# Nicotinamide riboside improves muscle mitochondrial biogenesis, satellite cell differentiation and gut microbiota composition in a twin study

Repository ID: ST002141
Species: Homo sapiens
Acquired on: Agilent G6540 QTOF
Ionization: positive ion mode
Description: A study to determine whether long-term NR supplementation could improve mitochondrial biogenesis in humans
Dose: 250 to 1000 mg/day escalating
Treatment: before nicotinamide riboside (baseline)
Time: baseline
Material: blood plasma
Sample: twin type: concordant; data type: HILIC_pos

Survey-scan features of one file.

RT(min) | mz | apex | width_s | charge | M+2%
10.40 | 350.325 | 4.1e2 | 10 | - | -
10.41 | 312.363 | 6.1e2 | 20 | - | -
10.43 | 222.112 | 1.1e3 | 37 | - | -
10.43 | 196.151 | 4.3e2 | 7 | - | -
10.43 | 422.329 | 3.9e2 | 7 | - | -
10.43 | 214.252 | 3.8e2 | 5 | - | -
10.44 | 384.402 | 7.3e2 | 24 | - | -
10.44 | 197.128 | 5.6e2 | 6 | - | -
10.44 | 369.384 | 4.3e2 | 8 | - | -
10.45 | 237.170 | 1.7e3 | 34 | - | -
10.45 | 209.138 | 8.6e2 | 9 | - | -
10.47 | 128.080 | 4.3e2 | 9 | - | -
10.47 | 512.411 | 4.1e2 | 8 | - | -
10.48 | 178.108 | 4.8e2 | 6 | - | -
10.49 | 312.239 | 5.3e2 | 6 | - | -
10.50 | 309.227 | 7.2e2 | 21 | - | -
10.50 | 218.983 | 3.9e2 | 21 | - | -
10.51 | 152.118 | 1.2e3 | 22 | - | -
10.51 | 152.100 | 4.5e2 | 16 | - | -
10.52 | 295.212 | 1.3e3 | 24 | - | -
10.52 | 123.084 | 7.2e2 | 22 | - | -
10.54 | 149.024 | 1.2e3 | 11 | - | -
10.54 | 208.133 | 6.5e2 | 15 | - | -
10.54 | 166.122 | 5.2e2 | 4 | - | -
10.54 | 395.166 | 4.2e2 | 10 | - | -
10.54 | 139.048 | 3.9e2 | 5 | - | -
10.55 | 142.097 | 6.7e2 | 14 | - | -
10.56 | 123.082 | 4.5e2 | 18 | - | -
10.58 | 150.113 | 8.7e2 | 15 | - | -
10.58 | 298.221 | 4.8e2 | 15 | - | -
10.59 | 90.935 | 4.0e2 | 10 | - | -
10.60 | 123.086 | 5.9e2 | 5 | - | -
10.60 | 237.232 | 5.3e2 | 14 | - | -
10.60 | 240.179 | 5.2e2 | 19 | - | -
10.61 | 182.138 | 7.1e2 | 2 | - | -
10.61 | 225.131 | 6.9e2 | 36 | - | -
10.62 | 139.123 | 9.0e2 | 3 | - | -
10.62 | 369.385 | 5.5e2 | 13 | - | -
10.62 | 113.132 | 4.3e2 | 15 | - | -
10.63 | 179.128 | 1.1e3 | 9 | - | -
10.63 | 281.197 | 9.8e2 | 14 | - | -
10.63 | 382.379 | 9.3e2 | 33 | - | -
10.63 | 256.175 | 8.2e2 | 22 | - | -
10.63 | 336.327 | 6.9e2 | 10 | - | -
10.63 | 133.084 | 4.6e2 | 13 | - | -
10.63 | 139.048 | 3.8e2 | 4 | - | -
10.64 | 309.227 | 1.2e3 | 10 | - | -
10.64 | 527.429 | 3.9e2 | 5 | - | -
10.65 | 675.669 | 6.9e2 | 6 | - | -
10.65 | 199.132 | 5.4e2 | 6 | - | -
10.65 | 197.128 | 5.3e2 | 7 | - | -
10.65 | 146.081 | 4.5e2 | 8 | - | -
10.66 | 223.154 | 1.6e3 | 29 | - | -
10.66 | 251.185 | 1.3e3 | 8 | - | -
10.66 | 226.163 | 5.7e2 | 4 | - | -
10.66 | 193.106 | 4.7e2 | 9 | - | -
10.66 | 178.121 | 4.6e2 | 7 | - | -
10.66 | 924.015 | 4.3e2 | 5 | - | -
10.67 | 168.123 | 1.7e3 | 34 | - | -
10.67 | 196.126 | 9.6e2 | 23 | - | -
10.68 | 112.039 | 7.1e2 | 15 | - | -
10.68 | 129.102 | 5.7e2 | 9 | - | -
10.68 | 145.985 | 5.6e2 | 7 | - | -
10.68 | 279.161 | 4.3e2 | 6 | - | -
10.68 | 296.214 | 3.8e2 | 9 | - | -
10.69 | 708.510 | 2.0e3 | 5 | 1 | -
10.69 | 350.328 | 9.1e2 | 6 | - | -
10.69 | 196.154 | 7.3e2 | 12 | - | -
10.69 | 694.494 | 4.8e2 | 5 | - | -
10.69 | 277.195 | 4.3e2 | 5 | - | -
10.70 | 707.491 | 6.5e2 | 5 | - | -
10.70 | 780.631 | 5.3e2 | 6 | - | -
10.71 | 565.567 | 2.4e3 | 6 | 1 | -
10.71 | 165.112 | 7.0e2 | 38 | - | -
10.71 | 123.055 | 6.3e2 | 16 | - | -
10.71 | 234.999 | 5.5e2 | 4 | - | -
10.71 | 203.062 | 5.5e2 | 12 | - | -
10.71 | 522.596 | 4.8e2 | 9 | - | -
10.71 | 124.039 | 4.3e2 | 3 | - | -
10.73 | 742.623 | 4.2e2 | 5 | - | -
10.74 | 593.598 | 8.5e2 | 5 | - | -
10.74 | 728.609 | 4.8e2 | 4 | - | -
10.75 | 550.629 | 4.3e2 | 6 | - | -
10.76 | 199.129 | 5.8e2 | 10 | - | -
10.76 | 656.583 | 4.2e2 | 6 | - | -
10.76 | 756.633 | 4.1e2 | 6 | - | -
10.77 | 784.662 | 3.8e2 | 6 | - | -
10.79 | 770.650 | 4.1e2 | 6 | - | -
10.80 | 439.380 | 8.8e2 | 12 | - | -
10.82 | 172.957 | 6.2e2 | 5 | - | -
10.83 | 425.363 | 4.3e2 | 4 | - | -
10.85 | 700.626 | 9.4e2 | 7 | 1 | -
10.85 | 229.196 | 6.0e2 | 6 | - | -
10.85 | 683.603 | 5.5e2 | 7 | 1 | -
10.86 | 142.097 | 5.2e2 | 12 | - | -
10.86 | 429.337 | 4.0e2 | 9 | - | -
10.87 | 297.242 | 5.2e2 | 12 | - | -
10.87 | 822.751 | 4.9e2 | 9 | - | -
10.87 | 848.772 | 3.9e2 | 9 | - | -
10.89 | 782.721 | 4.2e2 | 6 | - | -
10.90 | 214.179 | 5.6e2 | 15 | - | -
10.90 | 808.734 | 3.8e2 | 8 | - | -
10.90 | 90.935 | 3.8e2 | 13 | - | -
10.90 | 849.771 | 3.8e2 | 5 | - | -
10.91 | 824.765 | 6.6e2 | 10 | - | -
10.91 | 796.733 | 5.9e2 | 8 | - | -
10.91 | 237.167 | 4.7e2 | 10 | - | -
10.92 | 116.071 | 4.7e2 | 5 | - | -
10.92 | 363.309 | 4.6e2 | 8 | - | -
10.92 | 283.180 | 4.5e2 | 4 | - | -
10.93 | 391.342 | 5.7e2 | 7 | - | -
10.93 | 234.223 | 5.0e2 | 7 | - | -
10.93 | 223.156 | 4.7e2 | 11 | - | -
10.93 | 900.801 | 4.2e2 | 9 | - | -
10.93 | 223.989 | 4.0e2 | 10 | - | -
10.93 | 850.781 | 4.0e2 | 5 | - | -
10.94 | 659.511 | 6.1e2 | 20 | - | -
10.94 | 876.797 | 4.5e2 | 8 | - | -
10.95 | 615.483 | 5.8e2 | 15 | - | -
10.95 | 334.304 | 5.8e2 | 7 | - | -
10.95 | 902.818 | 4.4e2 | 11 | 1 | -
10.96 | 337.325 | 4.9e2 | 7 | - | -
10.96 | 325.207 | 4.4e2 | 4 | - | -
10.97 | 277.201 | 7.0e2 | 7 | - | -
10.97 | 541.451 | 4.7e2 | 12 | - | -
10.97 | 440.359 | 3.8e2 | 8 | - | -
10.99 | 676.676 | 6.7e2 | 17 | - | -
10.99 | 243.206 | 5.6e2 | 6 | - | -
10.99 | 179.128 | 4.0e2 | 2 | - | -
10.99 | 213.144 | 3.8e2 | 6 | - | -
11.00 | 606.391 | 4.1e2 | 27 | - | -
11.01 | 212.147 | 1.2e3 | 8 | - | -
11.03 | 675.676 | 8.5e2 | 29 | - | -
11.03 | 89.060 | 6.4e2 | 7 | - | -
11.03 | 354.337 | 6.4e2 | 32 | - | -
11.04 | 239.081 | 1.2e3 | 21 | - | -
11.04 | 148.111 | 6.2e2 | 6 | - | -
11.04 | 149.023 | 4.9e2 | 19 | - | -
11.04 | 211.171 | 4.6e2 | 13 | - | -
11.04 | 322.287 | 4.5e2 | 12 | - | -
11.04 | 408.332 | 4.4e2 | 9 | - | -
11.04 | 372.345 | 4.3e2 | 7 | - | -
11.05 | 547.402 | 5.9e2 | 12 | - | -
11.06 | 294.209 | 4.6e2 | 12 | - | -
11.06 | 498.401 | 4.5e2 | 9 | - | -
11.06 | 267.172 | 4.3e2 | 7 | - | -
11.07 | 245.195 | 6.2e2 | 11 | - | -
11.07 | 429.339 | 5.6e2 | 20 | - | -
11.07 | 454.372 | 5.3e2 | 23 | - | -
11.07 | 484.399 | 3.9e2 | 5 | - | -
11.08 | 124.039 | 5.9e2 | 10 | - | -
11.08 | 542.427 | 4.6e2 | 15 | - | -
11.08 | 440.380 | 3.9e2 | 6 | - | -
11.09 | 358.092 | 9.4e2 | 40 | 1 | -
11.09 | 137.071 | 7.5e2 | 7 | - | -
11.09 | 352.318 | 7.0e2 | 9 | - | -
11.10 | 212.145 | 1.9e3 | 20 | - | -
11.10 | 277.196 | 5.4e2 | 6 | - | -
11.10 | 147.055 | 3.8e2 | 17 | - | -
11.11 | 229.197 | 1.1e3 | 13 | - | -
11.11 | 257.225 | 6.1e2 | 13 | - | -
11.11 | 251.157 | 5.6e2 | 8 | - | -
11.11 | 209.156 | 5.1e2 | 6 | - | -
11.11 | 432.282 | 3.9e2 | 7 | - | -
11.12 | 340.352 | 1.3e3 | 23 | 1 | -
11.12 | 601.470 | 8.7e2 | 6 | - | -
11.12 | 197.155 | 4.5e2 | 7 | - | -
11.12 | 508.545 | 4.5e2 | 29 | - | -
11.13 | 206.191 | 5.5e2 | 11 | - | -
11.13 | 172.133 | 3.9e2 | 10 | - | -
11.14 | 365.344 | 5.1e2 | 13 | - | -
11.15 | 290.284 | 6.2e2 | 8 | - | -
11.15 | 272.223 | 5.7e2 | 9 | - | -
11.15 | 484.394 | 4.4e2 | 9 | - | -
11.15 | 367.376 | 4.2e2 | 20 | - | -
11.16 | 213.147 | 7.8e2 | 11 | - | -
11.16 | 251.185 | 7.4e2 | 20 | - | -
11.16 | 172.169 | 6.9e2 | 7 | - | -
11.16 | 228.231 | 4.9e2 | 13 | - | -
11.16 | 181.169 | 3.9e2 | 7 | - | -
11.17 | 385.350 | 8.7e2 | 19 | - | -
11.17 | 372.349 | 5.4e2 | 13 | - | -
11.17 | 280.238 | 5.2e2 | 5 | - | -
11.17 | 283.281 | 3.8e2 | 7 | - | -
11.18 | 548.398 | 4.1e2 | 7 | - | -
11.18 | 344.226 | 3.9e2 | 6 | - | -
11.19 | 333.301 | 1.0e3 | 4 | - | -
11.19 | 111.056 | 5.7e2 | 9 | - | -
11.19 | 213.196 | 5.4e2 | 13 | - | -
11.19 | 133.085 | 5.2e2 | 14 | - | -
11.20 | 107.070 | 5.5e2 | 9 | - | -
11.20 | 183.103 | 5.2e2 | 7 | - | -
11.20 | 110.059 | 4.3e2 | 14 | - | -
11.20 | 244.264 | 3.9e2 | 4 | - | -
11.21 | 325.204 | 6.9e2 | 4 | - | -
11.21 | 218.076 | 6.0e2 | 10 | - | -
11.21 | 349.292 | 4.2e2 | 6 | - | -
11.22 | 366.372 | 1.0e3 | 24 | - | -
11.22 | 365.349 | 6.6e2 | 4 | - | -
11.22 | 272.185 | 4.0e2 | 7 | - | -
11.23 | 498.400 | 7.0e2 | 13 | - | -
11.23 | 226.123 | 5.2e2 | 16 | - | -
11.23 | 256.227 | 4.7e2 | 11 | - | -
11.24 | 181.133 | 6.4e2 | 10 | - | -
11.24 | 251.155 | 6.3e2 | 10 | - | -
11.24 | 256.172 | 5.5e2 | 4 | - | -
11.24 | 629.501 | 5.5e2 | 21 | - | -
11.24 | 157.134 | 4.2e2 | 3 | - | -
11.25 | 243.135 | 7.0e2 | 20 | - | -
11.25 | 116.071 | 6.5e2 | 4 | - | -
11.25 | 164.143 | 5.7e2 | 12 | - | -
11.26 | 347.314 | 8.1e2 | 6 | - | -
11.26 | 169.086 | 5.6e2 | 17 | - | -
11.26 | 143.117 | 5.0e2 | 6 | - | -
11.27 | 193.143 | 7.9e2 | 13 | - | -
11.27 | 234.221 | 7.6e2 | 14 | - | -
11.27 | 216.195 | 6.9e2 | 19 | - | -
11.27 | 392.291 | 5.0e2 | 6 | - | -
11.27 | 344.230 | 4.3e2 | 8 | - | -
11.28 | 243.208 | 8.5e2 | 23 | - | -
11.28 | 541.450 | 7.8e2 | 18 | - | -
11.28 | 410.347 | 6.1e2 | 9 | - | -
11.28 | 297.241 | 4.8e2 | 12 | - | -
11.29 | 125.070 | 5.4e2 | 12 | - | -
11.29 | 732.546 | 4.5e2 | 26 | - | -
11.29 | 782.568 | 4.1e2 | 12 | - | -
11.29 | 665.467 | 3.8e2 | 5 | - | -
11.30 | 256.264 | 8.3e2 | 10 | - | -
11.30 | 541.445 | 7.0e2 | 7 | - | -
11.30 | 157.170 | 6.7e2 | 7 | - | -
11.30 | 760.577 | 4.7e2 | 26 | - | -
11.30 | 308.267 | 4.5e2 | 4 | - | -
11.31 | 280.237 | 5.6e2 | 13 | - | -
11.31 | 152.101 | 4.0e2 | 3 | - | -
11.32 | 226.180 | 1.8e3 | 44 | - | -
11.32 | 758.569 | 7.2e2 | 21 | - | -
11.32 | 352.323 | 6.5e2 | 24 | - | -
11.32 | 547.399 | 6.1e2 | 5 | - | -
11.32 | 211.170 | 5.6e2 | 11 | - | -
11.32 | 133.077 | 4.9e2 | 13 | - | -
11.32 | 349.295 | 4.3e2 | 5 | - | -
11.32 | 660.508 | 3.9e2 | 5 | - | -
11.32 | 268.227 | 3.8e2 | 11 | - | -
11.32 | 244.262 | 3.8e2 | 6 | - | -
11.33 | 114.055 | 9.0e2 | 13 | - | -
11.33 | 378.325 | 8.8e2 | 33 | - | -
11.33 | 746.558 | 5.0e2 | 7 | - | -
11.33 | 528.429 | 4.9e2 | 14 | - | -
11.33 | 313.329 | 4.4e2 | 31 | - | -
11.34 | 381.341 | 7.7e2 | 16 | - | -
11.34 | 283.174 | 6.8e2 | 16 | - | -
11.34 | 440.383 | 5.4e2 | 13 | - | -
11.34 | 400.303 | 3.9e2 | 7 | - | -
11.36 | 364.308 | 7.9e2 | 5 | - | -
11.36 | 365.347 | 6.9e2 | 11 | - | -
11.36 | 171.149 | 5.4e2 | 6 | - | -
11.36 | 372.345 | 5.3e2 | 7 | - | -
11.37 | 365.342 | 7.7e2 | 4 | - | -
11.37 | 134.096 | 7.2e2 | 6 | - | -
11.37 | 344.224 | 5.6e2 | 4 | - | -
11.37 | 396.356 | 5.6e2 | 21 | - | -
11.37 | 138.100 | 4.8e2 | 23 | - | -
11.37 | 392.337 | 4.2e2 | 7 | - | -
11.37 | 200.200 | 3.8e2 | 8 | - | -
11.38 | 214.181 | 9.3e2 | 17 | - | -
11.38 | 228.231 | 5.8e2 | 3 | - | -
11.38 | 466.374 | 4.6e2 | 28 | - | -
11.38 | 123.056 | 4.4e2 | 7 | - | -
11.38 | 711.208 | 4.1e2 | 12 | - | -
11.39 | 410.349 | 5.3e2 | 4 | - | -
11.39 | 169.131 | 4.6e2 | 7 | - | -
11.39 | 306.276 | 4.1e2 | 3 | - | -
11.39 | 470.385 | 3.8e2 | 10 | - | -
11.40 | 385.353 | 5.3e2 | 4 | - | -
11.40 | 372.349 | 4.7e2 | 2 | - | -
11.40 | 171.104 | 4.6e2 | 10 | - | -
11.41 | 337.327 | 9.4e2 | 25 | - | -
11.41 | 266.223 | 6.6e2 | 8 | - | -
11.41 | 422.348 | 6.6e2 | 19 | - | -
11.41 | 318.025 | 5.2e2 | 6 | - | -
11.41 | 166.121 | 4.6e2 | 9 | - | -
11.41 | 112.039 | 4.6e2 | 3 | - | -
11.42 | 214.180 | 9.1e2 | 17 | - | -
11.42 | 213.147 | 6.3e2 | 7 | - | -
11.42 | 279.159 | 6.2e2 | 15 | - | -
11.42 | 343.297 | 4.6e2 | 7 | - | -
11.42 | 484.397 | 4.2e2 | 3 | - | -
11.44 | 251.159 | 5.5e2 | 7 | - | -
11.45 | 229.199 | 1.4e3 | 45 | - | -
11.45 | 172.133 | 6.1e2 | 15 | - | -
11.45 | 152.116 | 5.0e2 | 11 | - | -
11.46 | 322.284 | 9.0e2 | 42 | - | -
11.46 | 672.527 | 6.8e2 | 10 | - | -
11.46 | 234.099 | 6.7e2 | 4 | - | -
11.47 | 143.117 | 8.5e2 | 9 | - | -
11.47 | 131.163 | 6.8e2 | 4 | - | -
11.47 | 337.329 | 6.7e2 | 10 | - | -
11.47 | 659.514 | 5.9e2 | 11 | - | -
11.47 | 242.218 | 4.1e2 | 8 | - | -
11.48 | 227.172 | 1.7e3 | 4 | - | -
11.48 | 209.163 | 6.9e2 | 26 | - | -
11.48 | 242.221 | 5.2e2 | 8 | - | -
11.48 | 211.170 | 4.9e2 | 7 | - | -
11.49 | 230.175 | 7.3e2 | 29 | - | -
11.49 | 218.078 | 7.2e2 | 7 | - | -
11.49 | 440.378 | 6.1e2 | 6 | - | -
11.49 | 462.321 | 5.8e2 | 24 | - | -
11.49 | 235.135 | 5.5e2 | 6 | - | -
11.49 | 454.373 | 5.3e2 | 12 | - | -
11.49 | 297.243 | 4.6e2 | 16 | - | -
11.50 | 244.264 | 6.1e2 | 10 | - | -
11.50 | 572.459 | 5.7e2 | 26 | - | -
11.51 | 157.134 | 7.9e2 | 23 | - | -
11.51 | 208.169 | 5.7e2 | 16 | - | -
11.51 | 225.123 | 5.6e2 | 12 | - | -
11.51 | 156.139 | 5.4e2 | 10 | - | -
11.52 | 199.129 | 1.1e3 | 28 | - | -
11.52 | 563.465 | 4.1e2 | 10 | - | -
11.53 | 122.053 | 8.9e2 | 7 | - | -
11.53 | 381.339 | 8.0e2 | 4 | - | -
11.53 | 200.165 | 6.8e2 | 7 | - | -
11.53 | 147.983 | 6.7e2 | 31 | - | -
11.53 | 213.196 | 6.2e2 | 10 | - | -
11.53 | 369.349 | 5.2e2 | 7 | - | -
11.53 | 199.180 | 5.0e2 | 18 | - | -
11.53 | 234.100 | 4.6e2 | 4 | - | -
11.53 | 484.400 | 4.4e2 | 10 | - | -
11.53 | 593.595 | 4.0e2 | 7 | - | -
11.53 | 548.398 | 3.8e2 | 6 | - | -
11.53 | 437.368 | 3.8e2 | 6 | - | -
11.54 | 289.291 | 6.6e2 | 9 | - | -
11.54 | 251.153 | 6.3e2 | 5 | - | -
11.54 | 172.097 | 6.0e2 | 13 | - | -
11.54 | 364.307 | 5.7e2 | 4 | - | -
11.54 | 326.198 | 5.0e2 | 6 | - | -
11.54 | 672.521 | 4.6e2 | 6 | - | -
11.54 | 147.055 | 4.5e2 | 18 | - | -
11.54 | 582.477 | 4.1e2 | 4 | - | -
11.55 | 391.342 | 8.3e2 | 32 | - | -
11.55 | 288.255 | 4.6e2 | 13 | - | -
11.56 | 410.347 | 4.2e2 | 8 | - | -
11.56 | 340.284 | 4.0e2 | 9 | - | -
11.57 | 309.298 | 8.9e2 | 16 | - | -
11.57 | 300.206 | 5.6e2 | 7 | - | -
11.57 | 312.157 | 4.9e2 | 5 | - | -
11.57 | 147.092 | 4.2e2 | 16 | - | -
11.58 | 394.165 | 1.0e3 | 25 | 1 | -
11.58 | 110.059 | 6.3e2 | 8 | - | -
11.58 | 211.168 | 4.6e2 | 5 | - | -
11.58 | 188.125 | 3.8e2 | 4 | - | -
11.58 | 703.541 | 3.8e2 | 48 | - | -
11.59 | 240.201 | 4.6e2 | 10 | - | -
11.59 | 300.290 | 4.2e2 | 7 | - | -
11.60 | 256.264 | 7.5e2 | 12 | - | -
11.60 | 243.135 | 6.6e2 | 20 | - | -
11.60 | 216.195 | 6.4e2 | 30 | - | -
11.60 | 280.238 | 5.0e2 | 6 | - | -
11.60 | 112.039 | 5.0e2 | 8 | - | -
11.60 | 255.206 | 4.1e2 | 18 | - | -
11.61 | 425.367 | 1.2e3 | 55 | - | -
11.61 | 498.400 | 6.2e2 | 6 | - | -
11.61 | 440.382 | 5.8e2 | 16 | - | -
11.61 | 566.573 | 4.9e2 | 4 | - | -
11.61 | 209.199 | 4.8e2 | 12 | - | -
11.61 | 421.353 | 4.3e2 | 7 | - | -
11.61 | 300.200 | 4.2e2 | 4 | - | -
11.61 | 367.377 | 4.0e2 | 12 | - | -
11.62 | 223.214 | 7.3e2 | 4 | - | -
11.62 | 290.283 | 5.5e2 | 26 | - | -
11.62 | 294.251 | 4.3e2 | 8 | - | -
11.62 | 440.355 | 4.1e2 | 4 | - | -
11.63 | 245.193 | 8.4e2 | 4 | - | -
11.63 | 400.305 | 4.1e2 | 16 | - | -
11.64 | 319.284 | 7.8e2 | 9 | - | -
11.64 | 365.340 | 5.5e2 | 7 | - | -
11.64 | 392.286 | 4.9e2 | 6 | - | -
11.64 | 279.157 | 4.8e2 | 4 | - | -
11.64 | 566.567 | 4.7e2 | 2 | - | -
11.64 | 256.178 | 4.6e2 | 3 | - | -
11.64 | 89.070 | 4.0e2 | 6 | - | -
11.64 | 470.393 | 3.9e2 | 7 | - | -
11.65 | 312.158 | 5.7e2 | 4 | - | -
11.65 | 272.258 | 5.6e2 | 24 | - | -
11.65 | 123.055 | 4.2e2 | 14 | - | -
11.66 | 148.112 | 1.6e3 | 4 | - | -
11.66 | 334.309 | 7.9e2 | 31 | - | -
11.67 | 243.288 | 1.2e3 | 27 | - | -
11.67 | 213.144 | 8.4e2 | 16 | - | -
11.67 | 224.132 | 5.7e2 | 10 | - | -
11.67 | 381.337 | 5.6e2 | 4 | - | -
11.68 | 585.477 | 6.6e2 | 26 | - | -
11.68 | 152.118 | 5.9e2 | 35 | - | -
11.68 | 208.171 | 4.5e2 | 9 | - | -
11.68 | 294.205 | 4.2e2 | 13 | - | -
11.69 | 746.563 | 5.4e2 | 19 | - | -
11.69 | 343.297 | 5.2e2 | 9 | - | -
11.69 | 251.187 | 5.1e2 | 7 | - | -
11.70 | 454.376 | 5.6e2 | 18 | - | -
11.70 | 280.239 | 5.4e2 | 7 | - | -
11.70 | 153.102 | 5.1e2 | 10 | - | -
